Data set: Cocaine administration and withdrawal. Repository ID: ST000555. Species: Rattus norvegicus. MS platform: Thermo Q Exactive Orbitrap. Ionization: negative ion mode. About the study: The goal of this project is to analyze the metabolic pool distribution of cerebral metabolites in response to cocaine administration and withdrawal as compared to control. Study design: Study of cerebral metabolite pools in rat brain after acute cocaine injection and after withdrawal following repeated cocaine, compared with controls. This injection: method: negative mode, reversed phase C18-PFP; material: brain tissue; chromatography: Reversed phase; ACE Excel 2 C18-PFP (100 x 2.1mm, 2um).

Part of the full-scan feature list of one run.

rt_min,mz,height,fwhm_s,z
4.05,825.3,6.3e3,4,-
4.06,332.1,2.1e4,2,-
4.06,939.7,8.0e3,4,-
4.06,568.4,7.1e3,3,-
4.06,469.4,6.0e3,4,-
4.06,215.2,5.7e3,3,-
4.07,845.3,1.7e4,2,-
4.07,827.6,1.3e4,3,1
4.08,253.0,1.2e4,2,-
4.08,806.3,1.1e4,2,-
4.08,161.1,8.0e3,3,-
4.08,204.1,7.8e3,3,-
4.08,317.1,6.0e3,2,-
4.08,155.2,1.6e4,2,-
4.08,410.3,1.1e4,2,-
4.08,917.8,6.0e3,2,-
4.09,920.8,6.2e3,2,-
4.10,271.3,1.6e4,2,-
4.10,313.1,6.5e3,3,-
4.10,200.2,9.6e3,2,-
4.10,614.9,8.7e3,2,-
4.10,706.6,7.7e3,2,-
4.10,705.8,6.7e3,4,-
4.10,571.2,6.6e3,4,-
4.10,984.8,6.1e3,3,1
4.10,637.2,6.0e3,3,-
4.11,531.3,3.9e4,2,1
4.11,321.2,1.1e4,2,1
4.11,828.8,9.5e3,3,-
4.12,614.6,7.5e3,3,-
4.12,525.4,7.1e3,2,1
4.13,444.3,5.2e4,2,-
4.13,274.1,4.1e4,2,1
4.13,879.8,1.6e4,2,1
4.13,819.4,1.3e4,2,1
4.13,839.4,1.3e4,3,-
4.13,930.3,1.1e4,2,1
4.13,762.1,9.5e3,2,-
4.13,880.5,8.7e3,4,-
4.13,629.2,8.0e3,3,1
4.13,340.4,5.9e3,2,-
4.13,906.4,2.0e4,3,1
4.13,838.8,1.9e4,2,-
4.13,442.3,1.7e4,2,1
4.13,141.1,1.6e4,2,-
4.13,305.3,5.9e3,3,-
4.14,700.8,2.0e4,2,1
4.14,594.4,1.9e4,2,1
4.14,906.9,1.2e4,3,-
4.14,294.1,8.1e3,2,-
4.14,655.2,6.3e3,5,-
4.15,950.0,1.0e4,1,-
4.15,197.2,9.2e3,2,-
4.16,410.3,4.4e4,2,1
4.16,768.4,1.2e4,3,-
4.16,749.8,7.3e3,3,-
4.16,432.2,6.2e3,3,-
4.17,949.8,1.1e4,1,-
4.17,749.4,7.5e3,2,-
4.17,127.0,7.0e3,2,-
4.17,347.1,5.8e3,3,-
4.17,466.3,1.1e4,3,1
4.17,550.0,6.5e3,2,1
4.18,589.4,7.8e3,2,1
4.18,791.4,7.7e3,4,-
4.19,314.3,9.4e3,2,-
4.19,528.5,5.9e3,3,-
4.20,471.4,3.3e4,3,1
4.20,437.2,2.0e4,2,1
4.20,493.3,9.2e3,3,1
4.20,535.5,7.3e3,2,-
4.20,250.6,7.0e3,7,-
4.20,235.2,5.9e3,3,-
4.21,385.1,2.1e4,2,1
4.21,257.3,1.0e4,2,-
4.22,446.3,4.3e4,2,1
4.22,468.3,7.2e3,5,-
4.22,350.3,6.3e3,2,-
4.23,307.3,1.2e4,2,1
4.24,297.1,1.0e4,2,1
4.24,871.8,6.8e3,2,-
4.24,414.4,4.5e4,3,1
4.24,436.3,9.2e3,2,-
4.25,720.0,1.2e4,3,-
4.25,224.1,7.8e3,3,-
4.25,206.8,6.5e3,4,-
4.26,602.9,1.8e4,2,-
4.26,497.1,6.0e3,2,-
4.27,804.1,2.7e4,3,-
4.27,413.2,2.0e4,2,-
4.28,356.6,8.5e3,8,-
4.28,986.6,7.6e3,3,-
4.28,401.2,6.4e3,3,1
4.28,357.4,3.6e4,2,1
4.28,281.2,2.4e4,2,1
4.28,431.2,2.0e4,2,1
4.28,987.4,8.8e3,2,-
4.28,379.3,7.2e3,3,-
4.29,985.3,5.8e3,2,-
4.30,923.6,6.7e3,2,-
4.31,549.4,3.6e4,2,1
4.31,571.4,7.3e3,2,-
4.32,471.3,1.2e4,2,-
4.32,484.4,6.7e3,2,-
4.32,347.3,9.4e3,2,1
4.32,299.2,7.6e3,2,-
4.33,487.3,1.9e4,2,1
4.33,404.3,8.9e3,2,-
4.34,314.1,1.4e4,2,-
4.35,423.3,2.4e4,3,1
4.35,410.2,1.5e4,4,1
4.35,414.3,1.5e4,4,1
4.35,211.1,5.8e3,3,-
4.36,745.1,6.5e3,2,-
4.36,467.3,5.7e3,3,-
4.36,477.3,6.6e3,2,-
4.36,745.8,6.1e3,3,-
4.37,226.2,1.8e4,4,-
4.37,342.1,7.0e3,3,-
4.38,242.2,1.4e4,2,-
4.38,227.2,1.3e4,3,-
4.38,351.2,1.2e4,2,1
4.38,846.8,6.1e3,2,-
4.39,252.1,9.2e3,3,-
4.39,442.2,5.8e3,2,-
4.39,391.1,1.2e4,2,-
4.39,357.3,7.1e3,2,-
4.40,142.2,4.0e4,2,-
4.40,307.2,3.1e4,2,1
4.40,413.2,9.7e3,2,-
4.40,206.2,9.3e3,2,-
4.40,365.2,6.1e3,2,-
4.40,615.2,6.0e3,3,-
4.41,331.2,3.2e4,2,1
4.41,295.2,5.9e3,3,-
4.42,297.3,1.6e4,2,-
4.42,346.1,1.4e4,3,1
4.42,350.2,7.9e3,2,-
4.43,955.5,9.2e3,4,-
4.44,808.8,6.4e3,3,-
4.45,809.3,6.4e3,4,-
4.46,235.2,3.6e4,2,-
4.46,493.3,3.2e4,2,1
4.46,304.2,1.3e4,2,1
4.46,466.3,1.1e4,2,-
4.46,598.9,8.5e3,2,-
4.46,187.1,8.3e3,2,-
4.46,154.2,8.1e3,2,-
4.46,214.2,6.3e3,2,-
4.46,239.1,7.8e3,3,-
4.48,338.3,6.0e3,3,-
4.49,943.8,2.2e4,3,-
4.49,354.1,6.4e3,3,-
4.50,954.8,1.5e4,2,-
4.50,944.3,1.1e4,3,-
4.50,314.2,6.0e3,3,-
4.51,943.3,8.4e3,5,-
4.51,621.1,8.4e3,2,1
4.51,449.2,8.4e3,2,1
4.52,493.3,4.8e4,2,1
4.52,235.2,4.1e4,2,-
4.52,515.3,3.5e4,2,1
4.52,598.8,1.1e4,2,1
4.52,528.4,9.3e3,3,-
4.52,965.5,9.3e3,4,1
4.52,555.2,7.0e3,3,-
4.52,550.3,5.8e3,4,-
4.52,529.4,5.7e3,4,-
4.53,392.3,2.5e4,2,1
4.53,424.3,2.3e4,2,-
4.53,439.1,1.1e4,2,-
4.53,446.4,7.6e3,2,-
4.54,166.2,2.5e4,2,-
4.54,355.3,1.8e4,2,1
4.54,390.3,7.8e3,3,1
4.54,457.5,6.7e3,3,-
4.54,461.2,6.1e3,2,-
4.54,444.3,2.3e4,2,1
4.54,367.2,1.0e4,2,1
4.54,268.0,8.1e3,2,-
4.54,466.3,7.5e3,2,-
4.55,341.2,1.1e4,2,1
4.55,607.3,6.0e3,3,-
4.56,436.3,9.6e3,2,-
4.57,736.5,6.4e3,3,1
4.58,246.1,2.6e4,3,1
4.58,211.1,2.0e4,2,-
4.58,505.3,7.5e3,3,-
4.58,215.2,1.8e4,2,1
4.58,283.2,9.5e3,4,-
4.58,296.2,6.0e3,2,-
4.59,403.2,1.9e4,2,1
4.59,307.1,1.2e4,3,1
4.59,212.1,7.4e3,3,-
4.59,425.3,6.0e3,6,-
4.60,337.3,1.1e4,2,-
4.61,476.3,7.4e3,2,-
4.62,262.1,8.9e3,2,-
4.62,278.2,1.6e4,2,1
4.62,407.4,9.3e3,2,-
